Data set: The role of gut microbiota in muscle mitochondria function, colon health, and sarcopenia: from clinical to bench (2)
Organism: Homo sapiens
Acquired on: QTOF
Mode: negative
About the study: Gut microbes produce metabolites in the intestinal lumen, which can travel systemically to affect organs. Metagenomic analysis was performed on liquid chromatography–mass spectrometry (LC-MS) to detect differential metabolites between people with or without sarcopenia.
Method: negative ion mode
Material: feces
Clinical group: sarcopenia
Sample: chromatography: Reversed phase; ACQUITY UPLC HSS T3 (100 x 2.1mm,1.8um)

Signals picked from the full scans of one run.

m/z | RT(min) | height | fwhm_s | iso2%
379.921 | 0.30 | 2.7e2 | 6 | -
628.870 | 0.49 | 3.7e2 | 11 | -
103.977 | 0.51 | 2.8e2 | 12 | -
605.884 | 0.54 | 2.4e2 | 4 | -
197.962 | 0.61 | 3.7e2 | 13 | -
331.968 | 0.69 | 1.3e3 | 2 | -
291.988 | 0.69 | 1.2e3 | 3 | -
130.943 | 0.69 | 9.0e2 | 2 | -
161.011 | 0.69 | 5.1e2 | 5 | -
232.975 | 0.69 | 4.6e2 | 2 | -
147.946 | 0.69 | 3.6e2 | 2 | -
180.948 | 0.69 | 3.2e2 | 3 | -
681.003 | 0.69 | 8.7e2 | 2 | -
583.027 | 0.69 | 8.6e2 | 2 | -
318.051 | 0.69 | 8.3e2 | 3 | -
303.086 | 0.69 | 8.0e2 | 3 | -
425.039 | 0.69 | 8.0e2 | 2 | -
599.001 | 0.69 | 7.7e2 | 2 | -
207.967 | 0.69 | 7.3e2 | 3 | -
683.001 | 0.69 | 7.3e2 | 2 | -
696.978 | 0.69 | 7.0e2 | 2 | -
254.997 | 0.69 | 6.7e2 | 4 | -
445.097 | 0.69 | 5.0e2 | 5 | -
173.961 | 0.69 | 5.0e2 | 2 | -
247.982 | 0.69 | 3.6e2 | 2 | -
301.977 | 0.70 | 1.6e3 | 3 | -
523.016 | 0.70 | 1.5e3 | 3 | 41
620.993 | 0.70 | 7.5e2 | 2 | -
162.939 | 0.70 | 6.1e2 | 3 | -
227.100 | 0.70 | 4.8e2 | 3 | -
352.973 | 0.70 | 4.4e2 | 2 | -
556.966 | 0.70 | 3.9e2 | 2 | -
381.004 | 0.71 | 1.7e3 | 3 | -
478.981 | 0.71 | 1.6e3 | 2 | -
159.965 | 0.71 | 1.5e3 | 2 | -
554.967 | 0.71 | 1.4e3 | 2 | -
399.953 | 0.71 | 1.4e3 | 3 | -
61.989 | 0.71 | 1.2e3 | 3 | -
734.942 | 0.71 | 1.2e3 | 2 | -
625.072 | 0.71 | 1.1e3 | 2 | 49
497.931 | 0.71 | 9.3e2 | 2 | -
352.944 | 0.71 | 8.7e2 | 2 | -
542.988 | 0.71 | 8.1e2 | 2 | -
652.944 | 0.71 | 5.0e2 | 2 | -
581.040 | 0.71 | 4.9e2 | 2 | -
383.002 | 0.71 | 4.2e2 | 2 | -
723.050 | 0.71 | 3.9e2 | 2 | -
336.967 | 0.71 | 3.2e2 | 7 | -
401.951 | 0.71 | 2.6e2 | 2 | -
276.928 | 0.72 | 1.2e3 | 2 | -
483.063 | 0.72 | 8.2e2 | 3 | -
158.989 | 0.72 | 7.4e2 | 2 | -
736.942 | 0.72 | 6.6e2 | 2 | -
307.151 | 0.72 | 5.7e2 | 4 | -
450.950 | 0.72 | 5.1e2 | 2 | -
480.979 | 0.72 | 4.8e2 | 2 | -
369.112 | 0.72 | 3.6e2 | 2 | -
134.943 | 0.72 | 3.6e2 | 4 | -
246.048 | 0.73 | 1.0e3 | 4 | -
98.957 | 0.73 | 5.6e2 | 4 | -
470.912 | 0.73 | 4.3e2 | 2 | -
472.909 | 0.73 | 4.1e2 | 2 | -
214.021 | 0.74 | 1.3e3 | 2 | -
186.024 | 0.74 | 1.0e3 | 3 | -
132.947 | 0.74 | 7.9e2 | 4 | -
214.049 | 0.74 | 6.9e2 | 3 | -
274.958 | 0.74 | 5.0e2 | 4 | -
372.933 | 0.74 | 5.0e2 | 4 | -
219.031 | 0.74 | 3.9e2 | 3 | -
197.940 | 0.74 | 1.7e3 | 2 | -
152.937 | 0.74 | 1.4e3 | 2 | -
245.043 | 0.74 | 1.4e3 | 2 | -
154.934 | 0.74 | 1.0e3 | 2 | -
181.029 | 0.74 | 8.2e2 | 3 | -
199.937 | 0.74 | 8.1e2 | 2 | -
194.956 | 0.74 | 7.0e2 | 3 | -
358.044 | 0.74 | 6.8e2 | 4 | -
193.035 | 0.74 | 6.4e2 | 2 | -
170.031 | 0.74 | 3.8e2 | 2 | -
124.991 | 0.75 | 1.7e3 | 2 | -
377.085 | 0.75 | 1.4e3 | 2 | -
320.989 | 0.75 | 1.1e3 | 2 | -
81.954 | 0.75 | 8.9e2 | 3 | -
185.021 | 0.75 | 7.4e2 | 2 | -
309.014 | 0.75 | 7.3e2 | 3 | -
293.030 | 0.75 | 6.4e2 | 2 | -
288.975 | 0.75 | 5.2e2 | 2 | -
159.015 | 0.75 | 3.5e2 | 2 | -
244.014 | 0.76 | 1.7e3 | 3 | -
266.019 | 0.76 | 1.6e3 | 3 | -
224.959 | 0.76 | 1.3e3 | 3 | -
139.007 | 0.76 | 1.3e3 | 2 | -
342.053 | 0.76 | 8.9e2 | 2 | -
388.040 | 0.76 | 8.5e2 | 2 | -
334.970 | 0.76 | 7.0e2 | 2 | -
370.047 | 0.76 | 5.8e2 | 2 | -
386.024 | 0.76 | 5.4e2 | 2 | -
94.981 | 0.76 | 5.2e2 | 2 | -
175.072 | 0.76 | 5.0e2 | 3 | -
241.092 | 0.76 | 4.6e2 | 2 | -
281.021 | 0.76 | 3.3e2 | 5 | -
374.992 | 0.77 | 1.5e3 | 3 | -
363.995 | 0.77 | 1.3e3 | 4 | -
246.029 | 0.77 | 1.3e3 | 2 | -
141.004 | 0.77 | 1.2e3 | 4 | -
281.995 | 0.77 | 1.0e3 | 4 | -
262.074 | 0.77 | 9.8e2 | 3 | -
316.099 | 0.77 | 7.5e2 | 3 | -
200.041 | 0.77 | 7.4e2 | 3 | -
260.062 | 0.77 | 7.2e2 | 2 | -
341.990 | 0.77 | 6.2e2 | 3 | -
220.996 | 0.77 | 6.1e2 | 6 | -
414.077 | 0.77 | 5.8e2 | 3 | -
463.971 | 0.77 | 5.0e2 | 3 | -
568.015 | 0.77 | 4.9e2 | 3 | -
287.074 | 0.77 | 4.6e2 | 3 | -
301.088 | 0.77 | 4.6e2 | 2 | -
354.026 | 0.77 | 4.1e2 | 3 | -
308.069 | 0.77 | 3.1e2 | 3 | -
328.030 | 0.78 | 1.4e3 | 5 | -
461.972 | 0.78 | 1.2e3 | 4 | -
281.979 | 0.78 | 1.1e3 | 3 | -
326.012 | 0.78 | 1.1e3 | 4 | -
426.005 | 0.78 | 8.1e2 | 3 | -
399.066 | 0.78 | 8.1e2 | 2 | -
360.049 | 0.78 | 7.4e2 | 4 | -
236.992 | 0.78 | 7.3e2 | 3 | -
423.990 | 0.78 | 5.0e2 | 3 | -
187.009 | 0.78 | 4.8e2 | 7 | -
365.992 | 0.78 | 4.2e2 | 2 | -
412.956 | 0.79 | 1.4e3 | 2 | -
510.933 | 0.79 | 1.2e3 | 2 | -
154.062 | 0.79 | 1.1e3 | 4 | -
243.075 | 0.79 | 1.0e3 | 2 | -
352.944 | 0.79 | 1.0e3 | 2 | -
244.068 | 0.79 | 9.2e2 | 2 | -
478.981 | 0.79 | 8.9e2 | 2 | -
243.038 | 0.79 | 6.2e2 | 2 | -
272.063 | 0.79 | 5.5e2 | 2 | -
300.048 | 0.79 | 1.8e3 | 2 | -
256.067 | 0.79 | 1.3e3 | 2 | -
258.082 | 0.79 | 1.2e3 | 2 | -
181.072 | 0.79 | 8.9e2 | 5 | -
284.065 | 0.80 | 8.5e2 | 2 | -
223.138 | 0.80 | 8.2e2 | 3 | -
365.042 | 0.80 | 7.6e2 | 2 | -
244.166 | 0.80 | 7.2e2 | 2 | -
432.209 | 0.80 | 5.3e2 | 2 | -
149.101 | 0.80 | 4.5e2 | 3 | -
129.068 | 0.80 | 3.7e2 | 2 | -
274.060 | 0.80 | 2.8e2 | 2 | -
71.015 | 0.81 | 1.7e3 | 5 | -
220.082 | 0.81 | 1.4e3 | 2 | -
222.097 | 0.81 | 1.2e3 | 1 | -
146.083 | 0.81 | 9.0e2 | 3 | -
132.067 | 0.81 | 7.9e2 | 5 | -
142.051 | 0.81 | 7.3e2 | 4 | -
83.014 | 0.81 | 4.8e2 | 4 | -
981.016 | 0.81 | 4.7e2 | 18 | -
84.046 | 0.82 | 1.7e3 | 3 | -
334.075 | 0.82 | 1.6e3 | 2 | -
339.141 | 0.82 | 9.3e2 | 2 | -
337.160 | 0.82 | 9.0e2 | 2 | -
382.135 | 0.82 | 8.8e2 | 3 | -
345.095 | 0.82 | 7.7e2 | 4 | -
201.088 | 0.82 | 7.5e2 | 2 | -
169.062 | 0.82 | 7.2e2 | 4 | -
360.142 | 0.82 | 6.7e2 | 2 | -
189.088 | 0.82 | 6.6e2 | 4 | -
140.072 | 0.82 | 6.6e2 | 3 | -
171.077 | 0.82 | 6.5e2 | 3 | -
442.156 | 0.82 | 4.9e2 | 3 | -
209.066 | 0.82 | 4.8e2 | 3 | -
349.161 | 0.82 | 4.2e2 | 2 | -
164.039 | 0.82 | 4.0e2 | 5 | -
95.015 | 0.82 | 3.3e2 | 5 | -
139.985 | 0.82 | 2.9e2 | 2 | -
68.996 | 0.83 | 1.7e3 | 4 | -
526.177 | 0.83 | 1.5e3 | 3 | -
155.035 | 0.83 | 1.5e3 | 3 | -
156.067 | 0.83 | 1.3e3 | 3 | -
203.104 | 0.83 | 1.3e3 | 3 | -
200.056 | 0.83 | 1.2e3 | 4 | -
412.145 | 0.83 | 1.2e3 | 2 | -
187.035 | 0.83 | 1.1e3 | 3 | -
187.071 | 0.83 | 1.1e3 | 4 | -
405.151 | 0.83 | 1.0e3 | 3 | -
165.023 | 0.83 | 1.0e3 | 3 | -
158.046 | 0.83 | 1.0e3 | 3 | -
414.160 | 0.83 | 8.2e2 | 2 | -
404.178 | 0.83 | 8.0e2 | 2 | -
394.135 | 0.83 | 7.9e2 | 2 | -
544.186 | 0.83 | 7.0e2 | 2 | -
122.025 | 0.83 | 6.9e2 | 2 | -
332.145 | 0.83 | 6.3e2 | 3 | -
224.023 | 0.83 | 6.1e2 | 2 | -
296.134 | 0.83 | 6.0e2 | 2 | -
280.103 | 0.83 | 5.6e2 | 4 | -
127.040 | 0.83 | 5.3e2 | 4 | -
219.098 | 0.83 | 4.8e2 | 5 | -
